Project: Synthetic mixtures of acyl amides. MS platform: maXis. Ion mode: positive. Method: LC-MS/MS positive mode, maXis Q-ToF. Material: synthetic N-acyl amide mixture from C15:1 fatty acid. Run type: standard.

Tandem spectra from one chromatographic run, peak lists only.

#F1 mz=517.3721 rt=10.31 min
123.0399 = 59; 137.0573 = 48; 181.0835 = 26; 197.0791 = 38; 209.0812 = 23; 237.1060 = 24; 255.1180 = 29; 515.3621 = 46; 515.4421 = 170; 517.3710 = 1000

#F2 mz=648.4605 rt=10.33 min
123.0422 = 11; 137.0577 = 12; 380.2565 = 33; 381.2419 = 40; 382.2460 = 16; 426.2629 = 134; 427.2658 = 38; 428.2666 = 7; 645.5068 = 12; 648.4610 = 1000

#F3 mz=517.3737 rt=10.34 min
123.0411 = 48; 139.0747 = 24; 181.0837 = 35; 195.0976 = 24; 211.0930 = 20; 237.1091 = 40; 459.4178 = 20; 515.3601 = 60; 515.4451 = 122; 517.3712 = 1000

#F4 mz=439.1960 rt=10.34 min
123.0414 = 829; 137.0566 = 770; 163.0746 = 760; 181.0840 = 632; 193.0865 = 1000; 195.0987 = 605; 251.1267 = 773; 293.1343 = 611; 437.2132 = 602; 437.2430 = 826

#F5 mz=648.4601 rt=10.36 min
123.0405 = 29; 181.0824 = 20; 195.0977 = 20; 197.0772 = 34; 329.1615 = 33; 380.2522 = 49; 381.2400 = 61; 426.2602 = 166; 427.2671 = 47; 648.4607 = 1000

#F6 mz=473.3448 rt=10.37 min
123.0408 = 32; 137.0586 = 48; 179.0698 = 27; 181.0825 = 26; 197.0789 = 25; 209.0804 = 39; 237.1106 = 24; 471.2988 = 22; 471.3344 = 35; 473.3453 = 1000

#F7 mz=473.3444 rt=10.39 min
121.0627 = 39; 123.0416 = 45; 124.0462 = 27; 137.0599 = 39; 181.0833 = 40; 209.0791 = 26; 223.0940 = 23; 261.1466 = 19; 471.3288 = 35; 473.3451 = 1000

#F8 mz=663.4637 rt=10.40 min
137.0568 = 56; 195.0974 = 40; 197.0770 = 42; 209.0826 = 43; 627.4888 = 170; 628.4988 = 51; 660.5334 = 40; 661.4548 = 40; 661.5421 = 41; 663.4680 = 1000

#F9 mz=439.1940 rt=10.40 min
123.0405 = 1000; 137.0570 = 435; 181.0828 = 387; 193.0839 = 349; 195.1019 = 339; 209.0804 = 550; 237.1071 = 458; 251.1265 = 480; 267.1226 = 365; 437.2238 = 512

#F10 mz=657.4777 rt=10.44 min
144.0806 = 1000; 145.0833 = 120; 161.1077 = 222; 181.0838 = 56; 295.1508 = 41; 364.2617 = 52; 381.2906 = 429; 382.2931 = 119; 399.3021 = 147; 435.2779 = 97

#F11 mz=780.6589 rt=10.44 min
123.0414 = 30; 177.0898 = 15; 181.0815 = 11; 193.0824 = 11; 197.0765 = 21; 211.0954 = 11; 237.1090 = 18; 253.1052 = 11; 255.1141 = 12; 780.6603 = 1000

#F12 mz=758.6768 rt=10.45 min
226.1797 = 537; 280.2628 = 431; 297.2552 = 971; 351.3387 = 747; 518.4681 = 836; 519.4688 = 334; 536.4797 = 1000; 537.4825 = 419; 572.5521 = 314; 758.6780 = 567

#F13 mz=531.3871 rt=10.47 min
123.0408 = 33; 181.0827 = 21; 195.0972 = 17; 294.2804 = 122; 296.2962 = 45; 311.3041 = 84; 312.3088 = 17; 313.3246 = 36; 529.4609 = 63; 531.3862 = 1000

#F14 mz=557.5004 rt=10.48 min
123.0417 = 34; 181.0811 = 32; 183.0611 = 14; 193.0818 = 16; 197.0753 = 17; 237.1088 = 15; 239.0894 = 18; 283.1214 = 16; 555.4866 = 302; 557.5010 = 1000

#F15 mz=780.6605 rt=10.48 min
123.0414 = 20; 179.0655 = 15; 181.0854 = 18; 195.1001 = 18; 209.0790 = 27; 269.1351 = 14; 329.1586 = 18; 425.2236 = 14; 777.4983 = 14; 780.6605 = 1000

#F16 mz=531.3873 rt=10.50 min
123.0411 = 25; 137.0562 = 14; 181.0825 = 22; 197.0807 = 14; 209.0786 = 21; 294.2796 = 56; 311.3050 = 72; 529.3754 = 27; 529.4595 = 471; 531.3864 = 1000

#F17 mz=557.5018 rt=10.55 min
123.0402 = 30; 177.0869 = 10; 181.0854 = 18; 188.0707 = 25; 193.0815 = 12; 195.0990 = 13; 209.0800 = 11; 325.1625 = 10; 555.4836 = 106; 557.5020 = 1000

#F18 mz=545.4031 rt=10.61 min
121.0630 = 18; 123.0410 = 53; 193.0874 = 17; 195.0991 = 27; 197.0799 = 20; 255.1196 = 19; 543.3672 = 27; 543.4199 = 41; 543.4747 = 40; 545.4023 = 1000

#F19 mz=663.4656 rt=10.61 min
123.0409 = 61; 137.0581 = 32; 181.0845 = 63; 193.0823 = 33; 195.1001 = 29; 197.0783 = 33; 209.0800 = 41; 255.1179 = 32; 661.4568 = 32; 663.4659 = 1000

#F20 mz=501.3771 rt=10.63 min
121.0627 = 20; 123.0417 = 51; 137.0573 = 21; 181.0842 = 47; 195.0987 = 39; 197.0793 = 27; 209.0783 = 32; 223.0943 = 38; 237.1088 = 29; 501.3758 = 1000

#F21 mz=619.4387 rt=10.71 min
123.0413 = 55; 209.0793 = 19; 251.1227 = 16; 265.1358 = 16; 329.1596 = 19; 540.0082 = 40; 617.4247 = 21; 617.4580 = 25; 617.5115 = 17; 619.4390 = 1000

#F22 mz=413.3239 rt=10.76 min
123.0413 = 90; 137.0567 = 47; 181.0853 = 43; 193.0939 = 22; 197.0752 = 22; 209.0773 = 84; 223.0942 = 65; 325.1619 = 31; 411.2282 = 34; 413.3245 = 1000

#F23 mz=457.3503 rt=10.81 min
123.0408 = 91; 137.0549 = 26; 181.0841 = 46; 197.0818 = 24; 209.0768 = 34; 211.0892 = 19; 235.1309 = 21; 255.1213 = 43; 267.1160 = 30; 457.3513 = 1000

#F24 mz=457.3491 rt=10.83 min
123.0397 = 35; 137.0566 = 39; 181.0854 = 27; 183.0638 = 31; 197.0787 = 40; 209.0778 = 27; 237.1118 = 31; 251.1254 = 32; 455.2274 = 26; 457.3503 = 1000

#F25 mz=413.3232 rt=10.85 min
123.0420 = 76; 137.0574 = 34; 183.0624 = 30; 209.0765 = 64; 210.0773 = 30; 223.0948 = 72; 255.1202 = 43; 343.1719 = 29; 411.3012 = 35; 413.3238 = 1000

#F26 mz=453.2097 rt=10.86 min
121.0627 = 733; 123.0406 = 950; 181.0840 = 903; 197.0768 = 547; 209.0778 = 1000; 223.0922 = 693; 235.1267 = 563; 237.1116 = 550; 279.1604 = 593; 451.2339 = 613

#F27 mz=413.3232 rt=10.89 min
123.0398 = 56; 137.0558 = 28; 183.0613 = 37; 193.0858 = 35; 197.0760 = 41; 209.0795 = 87; 217.0865 = 28; 223.0942 = 37; 267.1205 = 31; 413.3226 = 1000

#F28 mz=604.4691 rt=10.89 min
123.0412 = 6; 604.4692 = 1000

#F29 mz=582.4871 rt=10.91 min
121.0641 = 995; 121.0999 = 26; 122.0676 = 108; 135.1160 = 27; 138.0902 = 142; 164.0701 = 31; 308.2944 = 30; 360.2896 = 526; 361.2935 = 135; 582.4875 = 1000

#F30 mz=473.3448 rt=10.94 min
123.0422 = 22; 251.1236 = 13; 255.1179 = 12; 267.1216 = 12; 282.1370 = 13; 341.1574 = 16; 417.2954 = 13; 470.3601 = 12; 471.3297 = 34; 473.3456 = 1000

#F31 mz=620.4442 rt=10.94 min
123.0425 = 64; 135.0810 = 33; 193.0839 = 62; 211.0919 = 47; 307.1537 = 46; 329.1615 = 45; 333.2046 = 38; 540.0045 = 45; 618.4242 = 73; 620.4442 = 1000

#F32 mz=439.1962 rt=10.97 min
121.0621 = 377; 123.0424 = 599; 179.0662 = 483; 181.0833 = 635; 197.0809 = 512; 209.0794 = 762; 235.1325 = 377; 237.1115 = 1000; 265.1410 = 377; 437.2219 = 548

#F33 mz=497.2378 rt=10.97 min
123.0413 = 1000; 144.0798 = 969; 179.0665 = 281; 181.0847 = 314; 193.0827 = 318; 195.0991 = 387; 197.0779 = 310; 209.0770 = 388; 237.1092 = 382; 251.1277 = 304

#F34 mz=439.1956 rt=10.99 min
121.0629 = 396; 123.0419 = 1000; 163.0727 = 385; 179.0696 = 302; 179.1044 = 276; 193.0883 = 292; 209.0794 = 636; 237.1097 = 506; 251.1239 = 281; 437.2175 = 373

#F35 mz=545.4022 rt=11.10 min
123.0419 = 26; 181.0834 = 24; 193.0870 = 17; 195.0996 = 24; 197.0779 = 24; 209.0771 = 21; 253.1381 = 16; 279.1225 = 19; 543.3986 = 29; 545.4013 = 1000

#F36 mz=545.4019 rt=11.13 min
123.0404 = 49; 179.0661 = 24; 179.1019 = 20; 181.0826 = 21; 197.0789 = 31; 209.0788 = 44; 211.0934 = 22; 543.2678 = 28; 543.4005 = 33; 545.4009 = 1000

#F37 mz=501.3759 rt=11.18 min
123.0400 = 43; 137.0572 = 30; 179.0684 = 22; 181.0823 = 35; 223.0957 = 24; 235.1317 = 27; 237.1102 = 29; 499.3091 = 15; 499.3683 = 16; 501.3756 = 1000

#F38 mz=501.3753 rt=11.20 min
123.0405 = 48; 137.0555 = 30; 139.0746 = 17; 181.0824 = 33; 197.0779 = 37; 209.0790 = 26; 237.1123 = 13; 237.1438 = 16; 499.3631 = 24; 501.3767 = 1000

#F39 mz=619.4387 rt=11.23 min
123.0415 = 34; 181.0828 = 16; 197.0775 = 20; 209.0817 = 16; 313.1583 = 18; 329.1575 = 24; 540.0083 = 20; 617.3353 = 17; 617.4205 = 33; 619.4401 = 1000

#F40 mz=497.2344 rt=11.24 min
123.0421 = 1000; 137.0586 = 582; 181.0821 = 388; 193.0829 = 361; 195.1002 = 437; 209.0787 = 364; 223.0920 = 372; 251.1255 = 317; 267.1217 = 320; 495.4404 = 489

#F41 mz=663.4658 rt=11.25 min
123.0415 = 38; 197.0813 = 25; 209.0753 = 22; 223.0934 = 25; 237.1112 = 57; 283.1155 = 23; 379.1647 = 30; 661.4423 = 30; 661.5393 = 25; 663.4648 = 1000

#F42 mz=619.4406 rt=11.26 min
123.0407 = 40; 181.0830 = 19; 195.0968 = 20; 197.0785 = 19; 209.0818 = 15; 223.0928 = 18; 237.1085 = 16; 540.0053 = 15; 617.4348 = 17; 619.4402 = 1000

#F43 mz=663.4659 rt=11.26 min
123.0392 = 31; 181.0827 = 27; 193.0856 = 23; 197.0789 = 25; 209.0783 = 23; 237.1098 = 23; 255.1189 = 41; 311.1453 = 23; 661.4431 = 33; 663.4644 = 1000

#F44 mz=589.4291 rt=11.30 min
137.0562 = 45; 195.0990 = 25; 197.0795 = 27; 209.0796 = 26; 251.1253 = 39; 255.1188 = 29; 587.3052 = 26; 587.5010 = 50; 587.5508 = 151; 589.4281 = 1000

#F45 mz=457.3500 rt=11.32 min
123.0416 = 34; 165.0511 = 23; 193.0814 = 18; 197.0769 = 28; 209.0808 = 46; 211.0961 = 22; 223.0915 = 18; 253.1396 = 18; 267.1209 = 25; 457.3513 = 1000

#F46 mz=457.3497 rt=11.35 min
121.0623 = 29; 123.0414 = 33; 137.0567 = 48; 181.0822 = 48; 183.0615 = 27; 193.0836 = 27; 209.0781 = 42; 267.1250 = 26; 455.2351 = 25; 457.3503 = 1000

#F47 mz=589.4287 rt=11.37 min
123.0412 = 35; 181.0853 = 43; 193.0866 = 35; 195.0984 = 42; 197.0773 = 44; 329.1515 = 38; 587.4083 = 42; 587.4573 = 37; 587.5417 = 73; 589.4280 = 1000

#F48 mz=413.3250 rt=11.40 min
123.0424 = 80; 181.0842 = 38; 195.0981 = 38; 209.0798 = 63; 217.1053 = 37; 223.0930 = 62; 237.1156 = 40; 411.1991 = 39; 411.2361 = 50; 413.3245 = 1000

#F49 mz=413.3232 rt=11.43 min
123.0411 = 110; 163.0707 = 23; 179.0652 = 18; 193.0794 = 47; 197.0768 = 38; 209.0788 = 65; 223.0923 = 93; 265.1403 = 23; 411.1931 = 20; 413.3239 = 1000

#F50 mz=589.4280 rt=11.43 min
123.0417 = 51; 137.0556 = 32; 197.0793 = 24; 269.1372 = 24; 329.1532 = 26; 587.4055 = 37; 587.4528 = 32; 587.5020 = 32; 587.5635 = 30; 589.4268 = 1000

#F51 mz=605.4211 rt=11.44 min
123.0417 = 53; 132.9864 = 24; 181.0810 = 23; 197.0768 = 30; 209.0788 = 36; 223.0927 = 24; 235.0941 = 21; 603.4158 = 58; 603.4787 = 25; 605.4219 = 1000

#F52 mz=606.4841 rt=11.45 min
123.0407 = 48; 193.0837 = 31; 197.0728 = 26; 209.0739 = 26; 267.1158 = 35; 329.1564 = 33; 603.3980 = 27; 604.3916 = 24; 604.4686 = 33; 606.4851 = 1000

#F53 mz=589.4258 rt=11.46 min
123.0385 = 37; 165.0513 = 29; 181.0828 = 43; 197.0749 = 25; 209.0787 = 32; 253.1028 = 31; 329.1530 = 44; 587.4193 = 31; 587.5514 = 30; 589.4277 = 1000

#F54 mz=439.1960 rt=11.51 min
123.0414 = 1000; 177.0910 = 470; 179.0676 = 314; 181.0819 = 407; 193.0817 = 456; 209.0775 = 499; 237.1091 = 492; 251.0883 = 319; 251.1235 = 418; 267.1190 = 305

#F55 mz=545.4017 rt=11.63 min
123.0414 = 47; 137.0575 = 18; 179.0650 = 21; 181.0803 = 22; 183.0608 = 16; 193.0872 = 20; 197.0808 = 22; 237.1129 = 22; 543.4180 = 24; 545.4037 = 1000

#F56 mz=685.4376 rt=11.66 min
685.4371 = 1000; 685.5687 = 5

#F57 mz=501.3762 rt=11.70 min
123.0412 = 45; 179.1030 = 21; 181.0847 = 21; 197.0748 = 22; 209.0800 = 37; 211.0950 = 19; 223.0936 = 24; 499.2529 = 25; 499.3558 = 25; 501.3759 = 1000

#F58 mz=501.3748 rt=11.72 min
123.0420 = 51; 137.0554 = 32; 179.0680 = 39; 181.0840 = 34; 195.1004 = 21; 197.0767 = 24; 223.0958 = 23; 237.1075 = 27; 499.3664 = 19; 501.3757 = 1000

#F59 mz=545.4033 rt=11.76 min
123.0412 = 30; 137.0573 = 35; 179.0672 = 19; 181.0840 = 23; 195.0967 = 20; 197.0780 = 28; 209.0785 = 34; 543.4443 = 32; 543.5096 = 19; 545.4025 = 1000

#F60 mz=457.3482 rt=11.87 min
123.0395 = 52; 137.0555 = 39; 181.0825 = 31; 195.0984 = 46; 197.0768 = 27; 209.0804 = 29; 237.1081 = 28; 295.1476 = 23; 455.3290 = 33; 457.3474 = 1000
